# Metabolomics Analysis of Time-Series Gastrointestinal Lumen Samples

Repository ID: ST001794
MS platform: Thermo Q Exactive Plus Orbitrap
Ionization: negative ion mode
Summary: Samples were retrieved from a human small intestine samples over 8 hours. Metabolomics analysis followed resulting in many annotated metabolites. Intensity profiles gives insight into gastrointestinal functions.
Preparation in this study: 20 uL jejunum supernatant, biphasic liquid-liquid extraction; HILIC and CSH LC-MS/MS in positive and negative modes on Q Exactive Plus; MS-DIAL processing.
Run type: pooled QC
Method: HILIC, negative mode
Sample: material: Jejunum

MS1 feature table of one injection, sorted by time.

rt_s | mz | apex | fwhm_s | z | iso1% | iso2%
565 | 251.070 | 8.8e4 | 3 | - | - | -
566 | 78.957 | 1.3e5 | 2 | - | - | -
567 | 503.160 | 4.9e5 | 2 | 1 | 22 | 5
567 | 303.130 | 3.3e5 | 3 | 1 | 14 | -
567 | 639.217 | 2.7e5 | 2 | 1 | 25 | -
567 | 539.137 | 2.6e5 | 2 | 1 | 21 | 36
567 | 617.153 | 1.1e5 | 2 | 1 | 24 | -
567 | 175.023 | 1.7e5 | 21 | - | - | -
567 | 533.150 | 1.3e5 | 11 | 1 | 24 | -
568 | 261.072 | 6.1e5 | 3 | 1 | 10 | -
568 | 601.137 | 5.2e5 | 3 | 1 | 20 | 6
568 | 304.114 | 1.9e5 | 4 | 1 | 14 | -
568 | 371.096 | 9.6e4 | 3 | - | - | -
568 | 262.103 | 2.4e5 | 6 | 1 | 11 | -
568 | 133.013 | 1.7e5 | 10 | - | - | -
568 | 225.098 | 9.9e4 | 4 | - | - | -
568 | 132.866 | 2.3e5 | 6 | - | - | -
568 | 439.084 | 2.0e5 | 3 | 1 | 14 | -
569 | 293.044 | 1.9e5 | 3 | 1 | 11 | -
569 | 274.104 | 5.6e5 | 3 | 1 | 12 | -
569 | 451.063 | 2.9e5 | 6 | 1 | 20 | -
569 | 372.080 | 9.6e4 | 2 | - | - | -
570 | 194.945 | 3.9e5 | 5 | - | - | -
570 | 176.934 | 2.5e5 | 5 | - | - | -
570 | 216.927 | 1.6e5 | 5 | - | - | -
570 | 164.956 | 1.6e5 | 7 | - | - | -
570 | 393.043 | 1.1e5 | 6 | - | - | -
570 | 134.041 | 2.6e5 | 14 | - | - | -
570 | 255.007 | 1.5e5 | 6 | - | - | -
570 | 314.904 | 1.4e5 | 5 | - | - | -
571 | 91.058 | 2.4e5 | 4 | - | - | -
571 | 317.109 | 1.8e5 | 3 | 1 | 14 | -
571 | 101.023 | 1.4e5 | 6 | - | - | -
571 | 334.125 | 1.1e5 | 3 | 1 | 7 | -
571 | 131.033 | 1.1e5 | 10 | - | - | -
571 | 140.981 | 9.6e4 | 3 | - | - | -
571 | 246.072 | 3.2e5 | 3 | 1 | 12 | -
571 | 289.114 | 2.5e5 | 3 | 1 | 12 | -
571 | 105.018 | 2.1e5 | 6 | - | - | -
571 | 330.070 | 1.2e5 | 2 | - | - | -
